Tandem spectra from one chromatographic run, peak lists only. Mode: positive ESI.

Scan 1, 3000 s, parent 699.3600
{682.3757 | 100; 681.5214 | 9; 680.6393 | 3; 643.5266 | 3; 342.0004 | 17; 340.9967 | 6; 339.9844 | 11; 325.3094 | 36; 324.3335 | 35; 323.3047 | 74; 307.3025 | 6; 306.3778 | 5; 305.3706 | 17}

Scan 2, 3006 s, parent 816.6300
{816.6420 | 3; 798.7755 | 2; 757.5656 | 8; 631.6181 | 14; 432.3455 | 6; 186.0320 | 4; 185.0230 | 20; 184.0271 | 100}

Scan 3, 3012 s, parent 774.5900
{731.5428 | 23; 651.5856 | 2; 633.6245 | 54; 632.6407 | 6; 631.6002 | 4; 605.5990 | 3; 390.2575 | 9; 385.2567 | 3; 186.0394 | 2; 185.0039 | 10; 184.0162 | 100}

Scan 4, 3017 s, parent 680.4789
{663.5574 | 30; 662.6733 | 34; 661.8401 | 9; 645.2911 | 9; 624.4397 | 100; 623.3817 | 9; 568.4012 | 9; 567.5080 | 4; 539.5811 | 5; 537.5099 | 14; 370.4336 | 5; 369.3802 | 11; 367.2507 | 3; 323.3852 | 5; 311.2936 | 80; 283.3120 | 3; 199.0811 | 4; 183.8814 | 11}

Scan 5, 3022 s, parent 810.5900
{752.2955 | 4; 751.5938 | 100; 750.7979 | 8; 669.6402 | 3; 655.6246 | 6; 627.5966 | 20; 625.5968 | 4; 185.0289 | 3; 184.0135 | 57}

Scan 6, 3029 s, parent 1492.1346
{972.8907 | 5; 789.8175 | 6; 788.8535 | 9; 786.8542 | 8; 774.8034 | 20; 774.1552 | 5; 772.6655 | 11; 761.4049 | 7; 760.6824 | 100; 758.7534 | 15; 748.8175 | 9; 747.7388 | 12; 746.6395 | 97; 744.7544 | 6; 734.6183 | 9; 732.6075 | 88; 720.7236 | 6; 605.7054 | 16}

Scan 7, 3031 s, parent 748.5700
{608.3024 | 4; 607.6146 | 100; 606.6637 | 14; 605.6305 | 9; 385.3093 | 4; 364.2885 | 8; 185.0348 | 6; 184.0528 | 25}

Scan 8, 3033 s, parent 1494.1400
{1435.1218 | 15; 971.6543 | 6; 943.8231 | 5; 917.7938 | 10; 789.6224 | 7; 788.7360 | 30; 776.8330 | 8; 774.7971 | 12; 762.7606 | 35; 761.7402 | 17; 760.6698 | 91; 748.7194 | 19; 747.7562 | 21; 746.6763 | 14; 734.6710 | 100; 733.7842 | 14; 732.6359 | 23; 706.7385 | 27}

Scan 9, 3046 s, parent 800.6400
{782.7399 | 3; 757.5854 | 20; 741.6038 | 3; 659.6182 | 7; 185.9845 | 4; 185.0139 | 19; 184.0116 | 100}

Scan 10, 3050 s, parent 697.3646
{680.3206 | 80; 678.6865 | 2; 340.0375 | 24; 323.3240 | 100; 305.3250 | 16}

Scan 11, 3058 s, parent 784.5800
{741.5065 | 3; 725.5880 | 31; 724.5991 | 23; 723.5945 | 2; 643.6438 | 88; 629.6246 | 5; 601.5770 | 5; 600.5623 | 3; 599.5761 | 2; 184.8941 | 4; 184.0318 | 100}

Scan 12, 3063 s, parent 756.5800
{394.2974 | 2; 393.2945 | 4; 392.2933 | 3; 365.2946 | 12; 364.2915 | 19; 363.2885 | 12; 296.3217 | 4; 295.3187 | 8; 294.3148 | 9; 184.0730 | 100; 146.9814 | 7; 124.9998 | 3; 121.1008 | 5; 109.1008 | 5; 107.0854 | 4; 96.0889 | 3; 95.0855 | 9; 93.0699 | 4}

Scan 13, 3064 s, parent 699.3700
{682.4243 | 100; 681.7499 | 41; 643.5574 | 22; 642.6315 | 3; 625.5826 | 6; 587.4480 | 3; 537.6132 | 3; 519.5490 | 7; 341.9556 | 20; 341.0617 | 6; 340.0531 | 8; 325.3121 | 45; 324.3523 | 27; 307.3192 | 10; 305.3398 | 13; 281.3064 | 6; 280.2930 | 32; 235.2382 | 2}

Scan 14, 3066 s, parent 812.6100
{794.7375 | 5; 793.8373 | 2; 753.6003 | 17; 752.6129 | 34; 751.7368 | 4; 725.5985 | 2; 629.5743 | 3; 628.6107 | 6; 627.5982 | 100; 605.6188 | 2; 207.9485 | 2; 185.0337 | 9; 184.0295 | 96}

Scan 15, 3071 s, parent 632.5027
{615.5344 | 40; 614.7534 | 39; 613.7446 | 11; 577.4406 | 14; 559.4436 | 34; 558.7031 | 10; 557.5532 | 10; 503.2563 | 100; 447.2159 | 33; 391.1357 | 6; 349.3486 | 11; 347.3041 | 11; 342.3706 | 9; 341.3713 | 13; 321.2789 | 6; 293.2727 | 18; 291.3114 | 7; 265.2408 | 19}

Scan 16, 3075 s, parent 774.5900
{756.6710 | 2; 731.5853 | 16; 633.6196 | 25; 632.6763 | 3; 612.6926 | 3; 605.5723 | 3; 390.2753 | 14; 385.2875 | 5; 186.0876 | 2; 185.0052 | 6; 184.0334 | 100}

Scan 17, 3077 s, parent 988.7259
{971.7543 | 43; 970.8948 | 100; 954.0736 | 16; 953.1990 | 30; 902.5787 | 12; 851.8698 | 11; 838.2721 | 23; 783.4808 | 15; 730.4272 | 13; 727.6995 | 11; 709.5091 | 17; 689.8575 | 27; 663.5773 | 13; 646.7031 | 29; 627.6912 | 19; 507.4479 | 11; 406.3924 | 13; 299.3285 | 12}

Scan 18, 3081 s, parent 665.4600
{665.4547 | 19; 609.3961 | 73; 608.3936 | 14; 553.3342 | 100; 552.3312 | 44; 551.3233 | 5; 497.2724 | 30; 496.2682 | 20; 495.2697 | 4; 441.2061 | 4; 440.2032 | 4; 347.1759 | 3; 328.2323 | 9; 327.2287 | 24; 315.2289 | 4; 282.2790 | 4; 184.0731 | 9}

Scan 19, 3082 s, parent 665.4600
{647.6908 | 3; 609.4897 | 100; 608.5139 | 20; 553.4105 | 13; 552.4157 | 6}

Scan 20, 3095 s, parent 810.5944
{751.5870 | 82; 750.6083 | 15; 669.6446 | 4; 627.5866 | 18; 626.6024 | 2; 625.5547 | 12; 537.5349 | 2; 184.9806 | 5; 184.0120 | 100}

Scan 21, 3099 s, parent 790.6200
{747.6012 | 2; 731.6221 | 2; 649.5670 | 12; 605.6160 | 100; 406.3447 | 2; 186.1213 | 4; 185.0060 | 13; 184.0223 | 52}

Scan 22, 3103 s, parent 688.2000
{671.3776 | 4; 447.2052 | 3; 433.6931 | 4; 433.0735 | 90; 432.1087 | 61; 431.0937 | 100; 430.0960 | 27; 429.0977 | 15; 359.0297 | 10; 358.0451 | 10; 357.0740 | 21; 356.1946 | 8; 355.0752 | 6; 345.0005 | 7; 344.0197 | 8; 343.0000 | 17; 342.0356 | 5; 340.9803 | 5}

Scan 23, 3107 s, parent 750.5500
{732.5944 | 35; 707.6566 | 5; 626.6781 | 2; 609.5831 | 20; 607.6164 | 2; 392.3141 | 39; 390.2772 | 72; 387.2881 | 50; 386.3131 | 3; 366.3300 | 2; 365.2197 | 7; 364.2653 | 100; 361.2897 | 18; 359.2620 | 14; 266.2643 | 3; 184.0148 | 6}

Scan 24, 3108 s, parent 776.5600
{758.6420 | 17; 733.6032 | 9; 732.6668 | 2; 652.6935 | 2; 635.6255 | 7; 591.6249 | 16; 577.5817 | 3; 392.9077 | 5; 392.3035 | 100; 390.3172 | 16; 387.2964 | 6; 385.3071 | 41; 294.3242 | 2; 185.0035 | 5; 184.0401 | 31}

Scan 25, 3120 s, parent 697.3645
{680.3604 | 68; 679.4655 | 17; 641.5289 | 80; 623.5740 | 3; 599.6082 | 4; 585.4967 | 9; 573.6821 | 7; 551.6783 | 3; 340.0180 | 25; 323.3149 | 100; 311.2791 | 11; 305.3184 | 16}

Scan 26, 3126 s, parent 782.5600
{764.6437 | 27; 724.4589 | 4; 723.5234 | 91; 641.6158 | 30; 640.5703 | 2; 627.6536 | 5; 620.7484 | 3; 602.6840 | 8; 599.5210 | 18; 394.2902 | 51; 393.2819 | 100; 392.2794 | 67; 391.3124 | 29; 390.2986 | 41; 389.2760 | 20; 295.3697 | 2; 183.9860 | 44}

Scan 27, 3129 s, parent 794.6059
{736.3396 | 4; 735.5912 | 100; 734.6971 | 2; 654.2653 | 2; 653.6050 | 51; 639.6164 | 8; 632.6458 | 3; 614.6445 | 6; 611.5886 | 3; 526.3577 | 4; 406.3403 | 3; 185.0194 | 3; 184.0213 | 75}

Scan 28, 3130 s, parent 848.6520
{831.7790 | 2; 830.6896 | 2; 789.6984 | 7; 788.6157 | 20; 747.6732 | 2; 708.3683 | 2; 707.6631 | 53; 663.6629 | 7; 580.4277 | 3; 577.5660 | 6; 575.6176 | 4; 551.5269 | 2; 549.5694 | 5; 526.3898 | 3; 185.0049 | 2; 184.0223 | 100}

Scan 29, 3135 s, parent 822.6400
{763.6328 | 14; 762.6238 | 5; 681.6429 | 63; 637.6834 | 2; 554.4089 | 6; 551.5981 | 4; 549.5972 | 3; 185.0126 | 4; 184.0479 | 100}

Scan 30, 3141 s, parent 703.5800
{685.5967 | 26; 647.4932 | 6; 365.2532 | 42; 364.2344 | 45; 340.2639 | 13; 339.2737 | 12; 184.7806 | 2; 184.0078 | 100}

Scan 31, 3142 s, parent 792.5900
{774.5550 | 4; 733.5703 | 8; 652.1766 | 3; 651.5648 | 100; 637.5647 | 3; 607.6172 | 39; 606.6227 | 6; 605.6080 | 4; 552.3908 | 3; 432.3458 | 3; 406.3068 | 18; 387.2899 | 6; 186.0363 | 3; 184.9883 | 4; 184.0139 | 69}

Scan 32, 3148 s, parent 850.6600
{791.6395 | 3; 709.6785 | 12; 651.6563 | 3; 577.5771 | 6; 551.5676 | 4; 186.0297 | 2; 185.0150 | 12; 184.0193 | 100}

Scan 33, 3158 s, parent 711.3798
{694.3882 | 49; 693.6772 | 13; 655.6201 | 14; 587.6882 | 3; 586.6610 | 3; 575.7078 | 2; 565.5817 | 5; 339.9764 | 21; 337.3270 | 100; 319.3103 | 17}

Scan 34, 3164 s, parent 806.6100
{788.6869 | 30; 787.6951 | 6; 747.5737 | 4; 665.6597 | 14; 446.3731 | 30; 422.3538 | 22; 421.3550 | 45; 420.3381 | 31; 418.3340 | 12; 415.3394 | 53; 392.3105 | 100; 389.3295 | 4; 387.3083 | 8; 386.3089 | 15; 385.2953 | 8; 361.2700 | 5; 294.3272 | 3; 184.0391 | 17}

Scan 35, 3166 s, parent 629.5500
{612.6026 | 6; 611.6192 | 24; 610.6963 | 8; 573.5821 | 6; 387.2883 | 6; 377.2462 | 7; 345.2806 | 22; 343.2976 | 25; 342.2995 | 46; 341.2980 | 100; 313.2294 | 7; 312.2338 | 14; 311.2410 | 9; 289.2499 | 6; 271.2060 | 10; 265.2122 | 9; 264.2448 | 36; 262.2206 | 9}

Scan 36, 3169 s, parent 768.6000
{725.5964 | 3; 709.5818 | 19; 628.3976 | 4; 627.5862 | 100; 392.3153 | 4; 184.0410 | 21}

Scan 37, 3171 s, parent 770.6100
{752.7418 | 3; 727.5760 | 3; 711.6158 | 46; 710.5524 | 3; 630.2424 | 5; 629.6088 | 100; 628.6038 | 7; 627.6053 | 4; 615.6185 | 2; 504.4304 | 4; 184.9304 | 4; 184.0177 | 86}

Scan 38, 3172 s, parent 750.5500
{387.2887 | 4; 186.0773 | 11; 185.0767 | 26; 184.0730 | 100; 124.9993 | 2}

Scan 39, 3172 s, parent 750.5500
{732.5610 | 26; 707.6334 | 3; 626.5728 | 3; 609.5864 | 10; 392.2805 | 27; 390.2843 | 51; 387.2793 | 34; 365.3138 | 4; 364.2359 | 70; 361.2485 | 14; 359.2574 | 7; 266.3168 | 2; 186.0499 | 9; 184.9916 | 26; 184.0183 | 100}

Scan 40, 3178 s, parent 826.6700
{808.7413 | 33; 808.0978 | 3; 784.6090 | 7; 783.6331 | 31; 771.6198 | 3; 768.6552 | 3; 767.6191 | 16; 766.6891 | 7; 725.6292 | 3; 703.7033 | 4; 685.6887 | 26; 664.6920 | 4; 646.7641 | 9; 641.6184 | 6; 627.6114 | 100; 341.3831 | 3; 185.0419 | 9; 184.0558 | 82}

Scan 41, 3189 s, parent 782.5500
{764.6644 | 3; 723.5636 | 33; 642.2701 | 5; 641.6236 | 100; 599.5611 | 6; 421.3317 | 2; 394.2978 | 3; 393.3068 | 9; 392.3125 | 6; 390.3053 | 7; 184.0467 | 19}

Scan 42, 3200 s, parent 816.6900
{798.7654 | 12; 797.7625 | 15; 757.5889 | 5; 631.6383 | 4; 186.0302 | 10; 185.0212 | 21; 184.0226 | 100}

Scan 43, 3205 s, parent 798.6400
{755.5527 | 4; 739.5760 | 46; 738.5958 | 60; 737.6257 | 5; 658.2409 | 3; 657.6050 | 61; 613.5507 | 4; 530.3843 | 3; 502.4135 | 2; 460.2770 | 2; 459.2399 | 2; 184.9304 | 5; 183.9886 | 100}

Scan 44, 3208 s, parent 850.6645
{792.7231 | 8; 791.6689 | 3; 790.6864 | 3; 782.7651 | 4; 709.6570 | 14; 651.6573 | 4; 577.5789 | 5; 551.4899 | 3; 184.9245 | 2; 184.0216 | 100}

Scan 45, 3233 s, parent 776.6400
{758.6008 | 7; 733.6080 | 2; 652.6490 | 24; 635.5825 | 5; 591.6073 | 9; 392.2794 | 47; 390.2613 | 7; 387.2958 | 3; 385.2643 | 19; 186.0037 | 9; 184.9882 | 24; 184.0285 | 100}

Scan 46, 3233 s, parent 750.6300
{732.5792 | 14; 626.6401 | 3; 609.6396 | 7; 392.2923 | 15; 390.2667 | 30; 387.2836 | 21; 365.2393 | 3; 364.2552 | 41; 361.2550 | 8; 359.2617 | 5; 185.9999 | 11; 185.0149 | 31; 184.0214 | 100}

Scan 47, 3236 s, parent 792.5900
{774.6058 | 4; 733.6294 | 6; 652.2743 | 3; 651.5776 | 79; 630.6657 | 33; 614.6168 | 13; 612.6465 | 100; 607.5919 | 33; 606.5886 | 6; 605.5933 | 4; 600.6540 | 4; 552.3764 | 2; 521.5591 | 3; 406.2922 | 4; 264.2208 | 48; 184.9492 | 4; 183.9997 | 62}

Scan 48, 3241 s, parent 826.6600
{826.6494 | 2; 808.6073 | 2; 767.5689 | 5; 766.6389 | 2; 685.6085 | 6; 627.6031 | 37; 185.9854 | 2; 185.0170 | 10; 184.0361 | 100}

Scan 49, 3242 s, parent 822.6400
{804.7380 | 4; 779.7233 | 12; 764.6110 | 7; 763.6245 | 73; 762.5920 | 5; 682.5116 | 3; 681.6548 | 68; 642.7426 | 3; 639.6425 | 6; 637.6589 | 5; 577.6766 | 3; 554.4918 | 3; 551.5715 | 11; 549.5342 | 8; 526.3982 | 3; 523.6121 | 7; 184.9870 | 6; 184.0194 | 100}

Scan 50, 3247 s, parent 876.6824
{859.8651 | 4; 817.7263 | 2; 794.7578 | 2; 745.7530 | 3; 740.6456 | 2; 735.6776 | 20; 734.7517 | 2; 691.8073 | 8; 603.5989 | 9; 592.5394 | 2; 577.6101 | 21; 184.0303 | 100}

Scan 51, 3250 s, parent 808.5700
{790.6942 | 6; 789.7363 | 3; 749.6008 | 25; 667.6620 | 48; 646.6767 | 41; 630.6937 | 11; 629.3118 | 4; 628.6613 | 100; 625.5862 | 5; 616.6901 | 6; 422.3680 | 6; 421.3522 | 15; 420.3552 | 11; 389.3279 | 3; 388.3046 | 5; 387.3114 | 3; 262.2337 | 3; 184.0343 | 26}

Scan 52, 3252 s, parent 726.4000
{709.2769 | 79; 708.0107 | 2; 683.5599 | 6; 667.6207 | 8; 666.6611 | 10; 585.5550 | 9; 390.3796 | 5; 366.2540 | 6; 365.3228 | 12; 364.2666 | 26; 363.3602 | 13; 362.3294 | 4; 352.3606 | 100; 351.3553 | 35; 341.1019 | 7; 339.9879 | 21; 334.3421 | 22; 333.3399 | 10}

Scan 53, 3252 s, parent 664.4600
{664.4576 | 5; 608.3929 | 22; 552.3309 | 61; 551.3275 | 15; 496.2681 | 100; 495.2650 | 43; 440.2059 | 16; 439.2021 | 9; 184.0732 | 4}

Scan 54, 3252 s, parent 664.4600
{647.6295 | 2; 646.6878 | 2; 629.5546 | 3; 609.1460 | 5; 608.4418 | 100; 607.4733 | 14; 552.3777 | 16; 551.3876 | 4}

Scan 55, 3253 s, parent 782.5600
{764.6559 | 8; 723.5540 | 66; 641.6295 | 100; 620.6551 | 30; 604.6502 | 8; 602.6309 | 69; 599.5486 | 12; 590.6375 | 4; 446.3481 | 4; 422.3349 | 7; 421.3274 | 14; 420.3254 | 10; 393.2939 | 5; 392.2962 | 15; 391.3370 | 5; 390.3053 | 6; 364.2701 | 5; 184.0095 | 27}

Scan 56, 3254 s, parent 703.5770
{685.5870 | 23; 365.2650 | 32; 364.2421 | 37; 340.2889 | 11; 339.2672 | 10; 184.0242 | 100}

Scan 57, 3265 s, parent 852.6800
{835.6205 | 2; 834.4365 | 3; 793.7014 | 8; 792.6914 | 6; 770.7477 | 6; 721.6585 | 3; 711.7094 | 62; 710.8331 | 9; 709.7678 | 6; 669.6255 | 2; 653.6494 | 7; 579.5836 | 6; 578.5273 | 2; 553.6386 | 2; 551.5344 | 3; 185.0003 | 11; 184.0197 | 100}

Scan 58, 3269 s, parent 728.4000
{711.4216 | 89; 710.5920 | 35; 669.6677 | 20; 668.6620 | 10; 392.3989 | 59; 390.4088 | 68; 364.3039 | 9; 354.4310 | 32; 353.4150 | 28; 352.3645 | 100; 351.3625 | 26; 343.0072 | 6; 342.0677 | 26; 339.3349 | 20; 337.3375 | 7; 336.4151 | 7; 334.3979 | 27; 333.3743 | 8}

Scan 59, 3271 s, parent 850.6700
{710.4060 | 4; 709.6825 | 100; 708.8058 | 3; 184.0298 | 15}

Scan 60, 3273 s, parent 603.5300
{585.6172 | 62; 584.6307 | 23; 547.4943 | 10; 529.5291 | 26; 511.5418 | 9; 347.3658 | 9; 341.3230 | 59; 339.2954 | 16; 321.2567 | 20; 319.2679 | 40; 267.2664 | 9; 265.2209 | 100; 264.2563 | 22; 263.2074 | 28; 247.2246 | 17; 245.2195 | 10; 236.2048 | 14; 149.0931 | 9}

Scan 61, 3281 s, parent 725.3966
{708.3557 | 48; 351.3682 | 100; 340.0074 | 18; 333.3564 | 24}

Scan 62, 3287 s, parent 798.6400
{781.5875 | 2; 780.5945 | 4; 763.5106 | 4; 755.6268 | 13; 754.4373 | 2; 740.6690 | 5; 739.6140 | 100; 738.6714 | 82; 657.6295 | 43; 656.6609 | 2; 629.7287 | 2; 615.6327 | 3; 614.7860 | 3; 613.5719 | 7; 460.2474 | 7; 459.2466 | 8; 184.9507 | 6; 184.0089 | 98}

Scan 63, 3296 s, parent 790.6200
{731.5549 | 2; 649.5530 | 9; 606.2389 | 2; 605.5911 | 60; 186.0154 | 3; 185.0214 | 13; 184.0194 | 100}

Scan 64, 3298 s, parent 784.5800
{766.7161 | 28; 725.5817 | 37; 724.5622 | 44; 643.6702 | 30; 622.6857 | 5; 604.6500 | 7; 601.5673 | 5; 600.5629 | 7; 599.5724 | 5; 422.3531 | 7; 421.3440 | 14; 420.3505 | 8; 394.3126 | 8; 393.3184 | 19; 392.3256 | 17; 391.3499 | 4; 185.0301 | 5; 184.0437 | 100}

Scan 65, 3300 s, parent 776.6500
{776.6587 | 3; 758.6393 | 18; 733.5843 | 5; 652.6749 | 16; 635.6817 | 100; 634.6716 | 13; 633.7637 | 8; 591.6292 | 24; 577.5858 | 5; 392.9728 | 5; 392.3068 | 96; 390.3045 | 16; 387.3074 | 8; 385.2927 | 40; 186.0417 | 8; 185.0420 | 24; 184.0478 | 98}

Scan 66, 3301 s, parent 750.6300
{732.6354 | 33; 707.6127 | 4; 626.6486 | 17; 609.5854 | 17; 392.3159 | 36; 390.2899 | 69; 387.2974 | 48; 372.0791 | 11; 371.0403 | 26; 366.2823 | 3; 365.2158 | 6; 364.2785 | 100; 361.2732 | 17; 359.2533 | 11; 266.2762 | 3; 186.0344 | 8; 185.0319 | 18; 184.0509 | 65}

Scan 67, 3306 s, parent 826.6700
{767.5994 | 3; 685.6791 | 100; 684.6844 | 7; 683.7504 | 4; 627.6038 | 29; 184.9273 | 3; 184.0239 | 37}

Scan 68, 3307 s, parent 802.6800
{759.5942 | 4; 661.6666 | 13; 641.3608 | 4; 640.6605 | 100; 184.0248 | 12}

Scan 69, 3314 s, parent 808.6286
{790.6623 | 17; 749.5718 | 22; 667.6377 | 21; 646.6426 | 6; 628.6492 | 13; 625.5846 | 4; 540.3638 | 2; 537.5085 | 2; 446.3555 | 5; 421.3112 | 3; 420.3361 | 3; 417.3447 | 54; 392.8953 | 4; 392.2686 | 100; 294.2758 | 4; 184.0176 | 22}

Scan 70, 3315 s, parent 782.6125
{599.5006 | 9; 577.5192 | 6; 420.3228 | 5; 392.2924 | 5; 391.3203 | 22; 363.2892 | 19; 322.3463 | 2; 294.3151 | 3; 264.2684 | 3; 184.0732 | 100; 146.9817 | 13; 95.0855 | 3}

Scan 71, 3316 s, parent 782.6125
{764.6832 | 25; 723.5610 | 96; 722.6042 | 3; 641.6623 | 27; 627.6416 | 2; 620.6846 | 4; 602.6591 | 9; 599.5522 | 19; 422.3462 | 3; 421.3727 | 6; 420.3444 | 96; 393.2990 | 5; 392.3075 | 100; 391.3444 | 39; 390.3506 | 3; 363.3093 | 24; 294.3048 | 3; 184.0445 | 37}

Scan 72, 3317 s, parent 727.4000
{710.4904 | 89; 709.7891 | 78; 708.7957 | 12; 671.5602 | 31; 670.6426 | 18; 668.5496 | 100; 667.5917 | 30; 586.6718 | 23; 365.2515 | 43; 364.2645 | 60; 363.2861 | 18; 353.3794 | 55; 352.3531 | 42; 351.3162 | 74; 341.9501 | 15; 339.9344 | 11; 335.3884 | 14; 333.3055 | 26}

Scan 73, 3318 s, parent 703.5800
{685.6206 | 25; 365.2773 | 27; 364.2456 | 33; 340.2721 | 9; 339.2591 | 7; 184.0101 | 100}

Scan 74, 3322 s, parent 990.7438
{990.7383 | 100; 973.6882 | 43; 972.6843 | 84; 955.6627 | 13; 937.8336 | 12; 913.5270 | 15; 903.6169 | 11; 901.9401 | 11; 894.6862 | 12; 854.6187 | 22; 853.7048 | 16; 808.7529 | 14; 746.1928 | 10; 717.7805 | 12; 689.7252 | 15; 674.6122 | 10; 666.8060 | 27; 611.2929 | 15}

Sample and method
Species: Homo sapiens
Mass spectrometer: LTQ Orbitrap Velos
Preparation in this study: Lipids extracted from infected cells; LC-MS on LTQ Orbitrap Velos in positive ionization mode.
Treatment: mock infection
Dose: MOI 5
Time: 48 h post-infection
Method: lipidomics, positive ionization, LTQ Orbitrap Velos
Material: cells
Strain: 2B4
Dataset: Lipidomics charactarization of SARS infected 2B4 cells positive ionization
